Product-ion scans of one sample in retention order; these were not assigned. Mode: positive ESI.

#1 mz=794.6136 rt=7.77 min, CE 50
mz,intensity
122.9244,100
165.9418,5
206.8859,67
290.8480,31

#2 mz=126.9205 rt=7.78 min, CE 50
mz,intensity
40.9613,100
43.5724,31
69.4519,36
104.7622,33

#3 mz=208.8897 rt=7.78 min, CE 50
mz,intensity
54.1032,27
60.1836,28
102.7840,22
124.9231,100

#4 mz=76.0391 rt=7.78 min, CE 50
mz,intensity
40.9195,78
44.7303,83
76.0394,100

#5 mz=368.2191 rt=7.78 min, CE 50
mz,intensity
58.9599,86
64.0407,89
80.0066,95
152.8900,95
174.0069,98
265.0740,100

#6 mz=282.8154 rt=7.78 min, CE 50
mz,intensity
114.8927,100
131.7213,66
157.4466,62
240.7240,81

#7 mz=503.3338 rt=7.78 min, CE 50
mz,intensity
74.9224,100
93.9966,96
117.0792,95
254.1432,97

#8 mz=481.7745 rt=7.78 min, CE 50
mz,intensity
60.4438,98
61.3540,90
75.3526,92
122.4128,96
263.2298,100

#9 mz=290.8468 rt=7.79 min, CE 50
mz,intensity
52.8770,1
59.1325,1
74.3710,1
121.7985,1
122.9244,100
275.8510,1

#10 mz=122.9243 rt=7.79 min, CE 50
mz,intensity
67.9548,22
68.0570,21
76.0942,100
80.0494,56
122.9250,94

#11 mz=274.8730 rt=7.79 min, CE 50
mz,intensity
63.8493,33
86.4995,36
88.7348,39
89.4994,34
122.0168,34
122.9248,100

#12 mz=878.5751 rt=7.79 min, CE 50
mz,intensity
122.9246,100
164.8595,6
206.8857,61
216.2496,8
242.0459,9
290.8476,30

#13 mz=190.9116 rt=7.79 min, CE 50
mz,intensity
44.1351,93
46.2965,85
86.2470,87
100.2707,90
118.1615,100
173.9543,92

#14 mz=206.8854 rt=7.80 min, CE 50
mz,intensity
61.9523,8
89.1556,7
89.4870,7
101.3344,8
120.7220,7
122.9246,100
138.3431,9
176.9240,8
201.3687,7

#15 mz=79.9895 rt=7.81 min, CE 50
mz,intensity
63.2675,100

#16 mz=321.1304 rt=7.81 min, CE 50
mz,intensity
60.4899,87
63.1764,86
69.0525,85
76.3464,83
124.2856,71
300.5417,71
321.1301,100

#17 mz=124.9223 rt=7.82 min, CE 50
mz,intensity
40.9612,100
54.0241,20
73.9488,17
107.0607,31

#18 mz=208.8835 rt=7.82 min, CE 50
mz,intensity
47.5271,87
68.7700,89
69.6953,100
94.4808,84
141.8898,83

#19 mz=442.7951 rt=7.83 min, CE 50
mz,intensity
118.0768,37
122.9246,100
127.6362,43
134.7804,38
169.5595,41
174.6442,40
187.6039,48
416.0156,43

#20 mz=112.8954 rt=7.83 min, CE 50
mz,intensity
42.0338,21
44.0493,21
70.0651,93
96.0807,100

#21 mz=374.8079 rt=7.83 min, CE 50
mz,intensity
122.9246,96
140.0487,72
149.0631,69
246.1935,81
269.9246,75
273.1835,100
315.1783,84
356.6975,79

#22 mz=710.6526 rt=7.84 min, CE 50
mz,intensity
82.8834,34
122.9244,100
206.8864,86
258.3032,33
290.8488,35
453.5425,34
671.5378,34

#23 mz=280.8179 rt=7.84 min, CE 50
mz,intensity
55.8355,47
59.0009,49
77.8356,50
112.8960,100
125.6036,49
152.6298,50

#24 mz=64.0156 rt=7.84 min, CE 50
mz,intensity
41.5195,85
49.3925,100

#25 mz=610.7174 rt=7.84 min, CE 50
mz,intensity
122.9243,100
192.9439,38
215.4652,37
244.6545,41
248.1190,38
416.6124,38

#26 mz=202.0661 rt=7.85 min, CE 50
mz,intensity
58.0651,100
99.0325,45

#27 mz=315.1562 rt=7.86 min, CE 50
mz,intensity
50.9711,100
81.6177,82
86.6135,73
91.6565,88
96.0671,83

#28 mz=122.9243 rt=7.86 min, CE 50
mz,intensity
59.0678,22
76.0940,100
80.0497,65

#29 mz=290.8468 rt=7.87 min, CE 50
mz,intensity
54.8976,14
57.8061,10
60.3419,12
96.2459,12
97.7849,11
122.9242,100

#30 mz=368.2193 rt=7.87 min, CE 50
mz,intensity
52.2880,94
105.0423,100
183.4401,99
199.2250,96

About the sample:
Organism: Homo sapiens (uninfected)
Instrument: Thermo Orbitrap Exploris 240
Time: 12 h
Material: red blood cells
Health: uninfected
Dose: 41 µM
This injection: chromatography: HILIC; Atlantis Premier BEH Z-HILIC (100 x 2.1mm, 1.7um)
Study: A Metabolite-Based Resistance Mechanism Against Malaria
